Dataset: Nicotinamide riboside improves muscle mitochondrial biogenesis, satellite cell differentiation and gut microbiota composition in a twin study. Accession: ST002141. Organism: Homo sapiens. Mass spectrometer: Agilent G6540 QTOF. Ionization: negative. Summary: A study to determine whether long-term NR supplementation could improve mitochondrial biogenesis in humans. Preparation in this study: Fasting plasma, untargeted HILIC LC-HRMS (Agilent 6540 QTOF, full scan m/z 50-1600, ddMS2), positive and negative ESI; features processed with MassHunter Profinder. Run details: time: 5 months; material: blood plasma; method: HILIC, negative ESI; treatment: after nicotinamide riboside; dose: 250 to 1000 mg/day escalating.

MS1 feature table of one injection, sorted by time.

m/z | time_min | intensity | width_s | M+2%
284.997 | 11.78 | 8.6e2 | 24 | -
494.999 | 11.79 | 1.2e3 | 11 | -
398.992 | 11.79 | 1.2e3 | 6 | -
362.992 | 11.79 | 1.2e3 | 13 | -
709.002 | 11.79 | 1.1e3 | 63 | -
496.994 | 11.79 | 1.1e3 | 7 | -
537.003 | 11.79 | 1.0e3 | 16 | -
797.011 | 11.79 | 1.0e3 | 7 | -
602.993 | 11.79 | 9.8e2 | 5 | -
887.010 | 11.79 | 9.4e2 | 13 | -
272.997 | 11.79 | 8.2e2 | 13 | -
536.995 | 11.80 | 1.2e3 | 12 | -
622.997 | 11.80 | 1.2e3 | 6 | -
250.994 | 11.80 | 1.1e3 | 10 | -
627.001 | 11.80 | 1.1e3 | 17 | -
784.999 | 11.80 | 9.5e2 | 10 | -
236.980 | 11.80 | 9.4e2 | 18 | -
246.994 | 11.80 | 8.3e2 | 6 | -
787.010 | 11.80 | 8.1e2 | 6 | -
703.003 | 11.80 | 7.9e2 | 3 | -
446.989 | 11.81 | 1.2e3 | 6 | -
629.004 | 11.81 | 1.2e3 | 10 | -
354.994 | 11.81 | 1.1e3 | 12 | -
707.001 | 11.81 | 1.1e3 | 51 | -
312.996 | 11.81 | 1.0e3 | 3 | -
671.001 | 11.82 | 1.2e3 | 53 | -
638.999 | 11.82 | 1.2e3 | 32 | -
418.990 | 11.82 | 1.1e3 | 10 | -
256.986 | 11.82 | 9.7e2 | 12 | -
935.003 | 11.82 | 9.2e2 | 17 | -
442.996 | 11.83 | 1.2e3 | 20 | -
905.010 | 11.83 | 9.2e2 | 37 | -
763.001 | 11.83 | 9.0e2 | 7 | -
568.998 | 11.84 | 1.2e3 | 20 | -
532.999 | 11.84 | 1.2e3 | 16 | -
643.006 | 11.84 | 1.1e3 | 10 | -
424.989 | 11.84 | 1.0e3 | 7 | -
703.000 | 11.84 | 1.0e3 | 17 | -
759.007 | 11.84 | 9.3e2 | 26 | -
653.002 | 11.84 | 9.0e2 | 9 | -
238.996 | 11.84 | 8.0e2 | 20 | -
827.015 | 11.84 | 8.0e2 | 9 | -
480.997 | 11.85 | 1.2e3 | 40 | -
354.999 | 11.85 | 1.2e3 | 10 | -
476.995 | 11.85 | 1.0e3 | 29 | -
240.990 | 11.85 | 1.0e3 | 9 | -
721.006 | 11.85 | 1.0e3 | 20 | -
230.990 | 11.85 | 1.0e3 | 5 | -
647.005 | 11.85 | 9.9e2 | 12 | -
973.011 | 11.85 | 9.0e2 | 27 | -
519.002 | 11.87 | 1.2e3 | 8 | -
278.991 | 11.87 | 1.1e3 | 32 | -
797.002 | 11.87 | 1.0e3 | 26 | -
448.999 | 11.87 | 1.0e3 | 14 | -
755.001 | 11.87 | 8.8e2 | 20 | -
1027.009 | 11.87 | 8.3e2 | 20 | -
607.003 | 11.88 | 1.2e3 | 10 | -
825.003 | 11.88 | 1.0e3 | 24 | -
763.016 | 11.88 | 1.0e3 | 5 | -
843.010 | 11.88 | 8.8e2 | 6 | -
725.008 | 11.88 | 8.1e2 | 6 | -
889.015 | 11.88 | 7.9e2 | 4 | -
685.008 | 11.89 | 1.1e3 | 17 | -
805.006 | 11.89 | 1.1e3 | 42 | -
286.989 | 11.89 | 1.0e3 | 4 | -
512.999 | 11.89 | 1.0e3 | 7 | -
434.992 | 11.89 | 1.0e3 | 7 | -
803.011 | 11.89 | 9.5e2 | 8 | -
291.003 | 11.89 | 8.6e2 | 4 | -
558.991 | 11.90 | 1.2e3 | 5 | -
735.002 | 11.90 | 1.2e3 | 23 | -
757.007 | 11.90 | 9.1e2 | 23 | -
856.999 | 11.90 | 8.7e2 | 7 | -
392.996 | 11.91 | 1.2e3 | 4 | -
537.003 | 11.91 | 1.2e3 | 5 | -
302.989 | 11.91 | 1.2e3 | 15 | -
436.991 | 11.91 | 1.2e3 | 5 | -
372.999 | 11.91 | 1.1e3 | 7 | -
553.001 | 11.91 | 1.1e3 | 6 | -
272.993 | 11.91 | 1.0e3 | 9 | -
839.005 | 11.91 | 1.0e3 | 24 | -
242.988 | 11.91 | 9.9e2 | 12 | -
773.010 | 11.91 | 9.9e2 | 5 | -
246.998 | 11.91 | 9.5e2 | 8 | -
901.010 | 11.91 | 9.4e2 | 23 | -
290.989 | 11.91 | 9.1e2 | 7 | -
641.009 | 11.91 | 8.4e2 | 5 | -
446.994 | 11.92 | 1.2e3 | 31 | -
526.996 | 11.92 | 1.1e3 | 9 | -
701.004 | 11.92 | 1.1e3 | 26 | -
600.995 | 11.92 | 1.1e3 | 5 | -
545.001 | 11.92 | 1.1e3 | 13 | -
594.995 | 11.92 | 9.9e2 | 15 | -
791.014 | 11.92 | 8.9e2 | 10 | -
799.007 | 11.92 | 8.9e2 | 39 | -
891.010 | 11.92 | 8.4e2 | 37 | -
328.991 | 11.92 | 8.1e2 | 6 | -
310.995 | 11.92 | 8.1e2 | 8 | -
733.004 | 11.93 | 1.1e3 | 29 | -
697.000 | 11.93 | 1.1e3 | 34 | -
250.991 | 11.93 | 1.1e3 | 8 | -
657.007 | 11.93 | 1.0e3 | 6 | -
266.994 | 11.93 | 8.9e2 | 7 | -
745.004 | 11.94 | 1.2e3 | 42 | -
711.005 | 11.94 | 1.2e3 | 6 | -
837.009 | 11.94 | 1.1e3 | 12 | -
785.006 | 11.94 | 9.8e2 | 19 | -
234.985 | 11.94 | 9.3e2 | 13 | -
206.990 | 11.94 | 9.3e2 | 14 | -
761.009 | 11.95 | 1.2e3 | 9 | -
272.998 | 11.95 | 1.0e3 | 8 | -
782.998 | 11.95 | 8.5e2 | 2 | -
933.007 | 11.95 | 8.1e2 | 33 | -
693.001 | 11.96 | 1.2e3 | 28 | -
378.996 | 11.96 | 1.2e3 | 5 | -
312.992 | 11.96 | 1.1e3 | 12 | -
612.996 | 11.96 | 9.4e2 | 3 | -
724.997 | 11.96 | 9.2e2 | 9 | -
873.008 | 11.96 | 8.4e2 | 13 | -
987.010 | 11.96 | 8.1e2 | 27 | -
911.002 | 11.96 | 7.9e2 | 10 | -
520.994 | 11.97 | 1.2e3 | 9 | -
849.011 | 11.97 | 9.8e2 | 20 | -
362.990 | 11.97 | 9.5e2 | 11 | -
510.996 | 11.98 | 1.3e3 | 25 | -
656.999 | 11.98 | 1.2e3 | 17 | -
486.998 | 11.98 | 1.1e3 | 39 | -
695.005 | 11.98 | 1.0e3 | 13 | -
404.993 | 11.98 | 9.5e2 | 17 | -
757.010 | 11.98 | 8.5e2 | 10 | -
931.007 | 11.98 | 8.4e2 | 47 | -
640.994 | 11.99 | 1.1e3 | 7 | -
634.994 | 11.99 | 1.1e3 | 17 | -
364.996 | 11.99 | 1.0e3 | 10 | -
927.002 | 11.99 | 8.7e2 | 13 | -
388.996 | 12.00 | 1.2e3 | 10 | -
394.985 | 12.00 | 1.2e3 | 6 | -
426.990 | 12.00 | 1.2e3 | 25 | -
877.006 | 12.00 | 1.0e3 | 26 | -
881.004 | 12.00 | 9.5e2 | 89 | -
848.999 | 12.00 | 8.9e2 | 10 | -
847.004 | 12.00 | 8.7e2 | 19 | -
915.013 | 12.00 | 8.3e2 | 12 | -
556.998 | 12.01 | 1.1e3 | 48 | -
653.001 | 12.01 | 1.1e3 | 10 | -
691.002 | 12.01 | 1.0e3 | 18 | -
827.009 | 12.01 | 8.6e2 | 4 | -
997.012 | 12.01 | 8.0e2 | 13 | -
513.003 | 12.02 | 1.1e3 | 7 | -
783.005 | 12.02 | 1.1e3 | 3 | -
284.998 | 12.02 | 9.7e2 | 5 | -
119.036 | 12.02 | 9.3e2 | 44 | -
793.005 | 12.02 | 9.2e2 | 21 | -
627.007 | 12.02 | 8.9e2 | 10 | -
266.989 | 12.02 | 8.6e2 | 4 | -
943.007 | 12.02 | 8.6e2 | 20 | -
889.015 | 12.02 | 7.9e2 | 5 | -
624.992 | 12.03 | 1.2e3 | 5 | -
498.997 | 12.03 | 1.2e3 | 26 | -
346.994 | 12.03 | 1.2e3 | 13 | -
398.995 | 12.03 | 1.2e3 | 29 | -
412.990 | 12.03 | 1.1e3 | 12 | -
746.997 | 12.03 | 8.7e2 | 5 | -
274.976 | 12.03 | 8.6e2 | 6 | -
773.000 | 12.03 | 8.2e2 | 9 | -
973.011 | 12.03 | 8.0e2 | 4 | -
280.987 | 12.04 | 9.5e2 | 10 | -
248.996 | 12.04 | 8.7e2 | 2 | -
302.985 | 12.05 | 1.1e3 | 4 | -
428.990 | 12.05 | 9.9e2 | 5 | -
460.995 | 12.06 | 1.1e3 | 19 | -
775.007 | 12.06 | 1.1e3 | 24 | -
711.008 | 12.06 | 1.0e3 | 6 | -
642.997 | 12.06 | 9.8e2 | 16 | -
256.991 | 12.06 | 9.6e2 | 7 | -
667.001 | 12.07 | 1.2e3 | 28 | -
304.992 | 12.07 | 9.1e2 | 9 | -
921.009 | 12.07 | 8.2e2 | 12 | -
342.992 | 12.08 | 1.2e3 | 50 | -
897.006 | 12.08 | 1.1e3 | 59 | -
787.000 | 12.08 | 1.1e3 | 19 | -
947.008 | 12.08 | 8.7e2 | 42 | -
283.003 | 12.08 | 8.5e2 | 5 | -
903.008 | 12.08 | 8.0e2 | 32 | -
290.989 | 12.09 | 9.2e2 | 4 | -
720.996 | 12.09 | 8.8e2 | 6 | -
754.997 | 12.09 | 8.1e2 | 4 | -
811.006 | 12.10 | 9.3e2 | 29 | -
955.005 | 12.10 | 7.9e2 | 5 | -
496.993 | 12.11 | 1.2e3 | 6 | -
331.001 | 12.11 | 1.2e3 | 12 | -
865.006 | 12.11 | 1.1e3 | 27 | -
670.997 | 12.11 | 1.0e3 | 18 | -
753.005 | 12.11 | 1.0e3 | 37 | -
639.001 | 12.12 | 1.1e3 | 28 | -
542.999 | 12.12 | 1.1e3 | 23 | -
282.998 | 12.12 | 1.0e3 | 6 | -
320.994 | 12.12 | 9.7e2 | 10 | -
823.007 | 12.12 | 9.5e2 | 21 | -
793.001 | 12.12 | 9.0e2 | 7 | -
782.995 | 12.12 | 8.7e2 | 8 | -
824.995 | 12.12 | 8.7e2 | 7 | -
394.992 | 12.13 | 1.2e3 | 10 | -
430.999 | 12.13 | 1.1e3 | 4 | -
747.004 | 12.13 | 1.0e3 | 20 | -
803.008 | 12.13 | 1.0e3 | 10 | -
919.006 | 12.13 | 8.7e2 | 21 | -
506.999 | 12.13 | 8.6e2 | 7 | -
818.996 | 12.13 | 8.0e2 | 4 | -
488.995 | 12.14 | 1.2e3 | 20 | -
256.988 | 12.14 | 1.2e3 | 8 | -
434.992 | 12.14 | 1.2e3 | 11 | -
621.004 | 12.14 | 1.1e3 | 18 | -
462.996 | 12.14 | 1.1e3 | 8 | -
744.997 | 12.14 | 9.0e2 | 9 | -
843.014 | 12.14 | 8.4e2 | 4 | -
1017.009 | 12.14 | 8.0e2 | 15 | -
558.996 | 12.15 | 1.2e3 | 19 | -
689.001 | 12.15 | 1.0e3 | 17 | -
448.996 | 12.16 | 1.3e3 | 16 | -
346.990 | 12.16 | 9.8e2 | 4 | -
961.010 | 12.16 | 8.1e2 | 46 | -
622.998 | 12.17 | 1.2e3 | 18 | -
328.990 | 12.17 | 1.1e3 | 7 | -
835.006 | 12.17 | 9.4e2 | 11 | -
891.016 | 12.17 | 8.7e2 | 8 | -
697.008 | 12.17 | 8.1e2 | 4 | -
579.000 | 12.18 | 1.3e3 | 22 | -
567.001 | 12.18 | 1.2e3 | 18 | -
330.994 | 12.18 | 1.0e3 | 9 | -
773.007 | 12.18 | 8.1e2 | 4 | -
398.993 | 12.19 | 1.2e3 | 7 | -
442.992 | 12.19 | 1.1e3 | 15 | -
630.995 | 12.19 | 1.1e3 | 28 | -
727.002 | 12.19 | 1.1e3 | 4 | -
304.987 | 12.19 | 1.0e3 | 5 | -
702.995 | 12.19 | 9.5e2 | 4 | -
717.003 | 12.20 | 1.2e3 | 77 | -
426.993 | 12.20 | 1.2e3 | 17 | -
428.991 | 12.20 | 1.1e3 | 7 | -
758.997 | 12.20 | 1.0e3 | 4 | -
755.007 | 12.20 | 9.5e2 | 15 | -
715.007 | 12.20 | 9.0e2 | 4 | -
284.993 | 12.20 | 8.4e2 | 12 | -
412.996 | 12.21 | 1.1e3 | 21 | -
388.999 | 12.21 | 1.1e3 | 11 | -
444.994 | 12.21 | 1.1e3 | 18 | -
885.008 | 12.21 | 8.7e2 | 53 | -
807.005 | 12.22 | 1.2e3 | 14 | -
668.994 | 12.22 | 1.2e3 | 6 | -
801.004 | 12.22 | 1.1e3 | 24 | -
423.001 | 12.22 | 1.1e3 | 5 | -
372.991 | 12.22 | 1.0e3 | 6 | -
769.012 | 12.22 | 8.7e2 | 5 | -
406.989 | 12.23 | 1.2e3 | 4 | -
258.999 | 12.23 | 1.1e3 | 8 | -
768.999 | 12.23 | 8.6e2 | 6 | -
831.002 | 12.23 | 8.1e2 | 13 | -
274.994 | 12.24 | 1.1e3 | 26 | -
867.003 | 12.24 | 8.1e2 | 27 | -
933.009 | 12.24 | 8.0e2 | 10 | -
664.999 | 12.25 | 1.3e3 | 31 | -
687.000 | 12.25 | 1.2e3 | 12 | -
640.995 | 12.25 | 1.2e3 | 7 | -
594.999 | 12.25 | 1.2e3 | 25 | -
562.995 | 12.25 | 1.1e3 | 4 | -
834.997 | 12.25 | 8.5e2 | 15 | -
410.996 | 12.26 | 1.3e3 | 15 | -
697.000 | 12.26 | 1.2e3 | 6 | -
252.987 | 12.26 | 8.5e2 | 7 | -
879.006 | 12.26 | 8.5e2 | 42 | -
837.001 | 12.26 | 7.9e2 | 15 | -
977.007 | 12.27 | 7.9e2 | 28 | -
286.980 | 12.28 | 9.9e2 | 7 | -
600.993 | 12.28 | 9.5e2 | 5 | -
757.012 | 12.28 | 9.3e2 | 5 | -
238.996 | 12.28 | 8.5e2 | 8 | -
506.990 | 12.29 | 1.2e3 | 5 | -
378.996 | 12.29 | 1.1e3 | 19 | -
771.006 | 12.29 | 1.1e3 | 20 | -
558.996 | 12.29 | 1.1e3 | 10 | -
380.991 | 12.29 | 9.6e2 | 7 | -
707.009 | 12.29 | 9.0e2 | 9 | -
821.002 | 12.29 | 8.0e2 | 6 | -
550.989 | 12.30 | 1.2e3 | 5 | -
767.002 | 12.30 | 1.1e3 | 36 | -
570.997 | 12.30 | 1.1e3 | 68 | -
857.008 | 12.30 | 1.1e3 | 26 | -
657.000 | 12.30 | 9.9e2 | 13 | -
748.996 | 12.30 | 9.8e2 | 4 | -
843.012 | 12.30 | 8.5e2 | 4 | -
845.004 | 12.31 | 1.1e3 | 37 | -
402.992 | 12.31 | 1.0e3 | 7 | -
787.001 | 12.31 | 9.4e2 | 14 | -
246.982 | 12.31 | 9.1e2 | 9 | -
823.010 | 12.31 | 8.0e2 | 5 | -
282.994 | 12.31 | 8.0e2 | 6 | -
787.010 | 12.32 | 9.7e2 | 6 | -
338.998 | 12.32 | 9.1e2 | 4 | -
354.995 | 12.33 | 1.2e3 | 5 | -
697.005 | 12.33 | 1.2e3 | 9 | -
505.001 | 12.33 | 1.1e3 | 5 | -
304.993 | 12.33 | 1.0e3 | 11 | -
312.990 | 12.33 | 1.0e3 | 10 | -
699.006 | 12.33 | 9.3e2 | 2 | -
813.005 | 12.33 | 9.2e2 | 5 | -
721.009 | 12.33 | 8.5e2 | 6 | -
837.013 | 12.33 | 8.0e2 | 6 | -
601.001 | 12.34 | 1.2e3 | 20 | -
869.016 | 12.34 | 8.2e2 | 17 | -
560.992 | 12.34 | 8.2e2 | 6 | -
370.997 | 12.36 | 1.1e3 | 9 | -
460.999 | 12.37 | 1.2e3 | 7 | -
746.998 | 12.37 | 1.1e3 | 17 | -
286.990 | 12.37 | 1.0e3 | 4 | -
843.002 | 12.37 | 8.6e2 | 7 | -
362.994 | 12.38 | 1.1e3 | 15 | -
364.997 | 12.38 | 1.1e3 | 14 | -
651.007 | 12.38 | 1.0e3 | 5 | -
476.995 | 12.39 | 1.1e3 | 6 | -
733.003 | 12.39 | 1.0e3 | 23 | -
691.006 | 12.39 | 1.0e3 | 7 | -
809.008 | 12.39 | 9.7e2 | 3 | -
504.996 | 12.41 | 1.2e3 | 6 | -
538.998 | 12.41 | 1.1e3 | 6 | -
447.000 | 12.41 | 9.8e2 | 6 | -
925.010 | 12.41 | 8.4e2 | 16 | -
977.014 | 12.41 | 7.9e2 | 7 | -
600.993 | 12.42 | 1.2e3 | 4 | -
280.986 | 12.42 | 1.0e3 | 10 | -
463.003 | 12.42 | 9.4e2 | 5 | -
901.008 | 12.43 | 1.0e3 | 16 | -
262.991 | 12.43 | 9.2e2 | 4 | -
286.993 | 12.43 | 9.0e2 | 5 | -
653.000 | 12.44 | 1.2e3 | 20 | -
713.002 | 12.45 | 1.2e3 | 54 | -
717.007 | 12.45 | 9.1e2 | 12 | -
208.985 | 12.46 | 8.0e2 | 10 | -
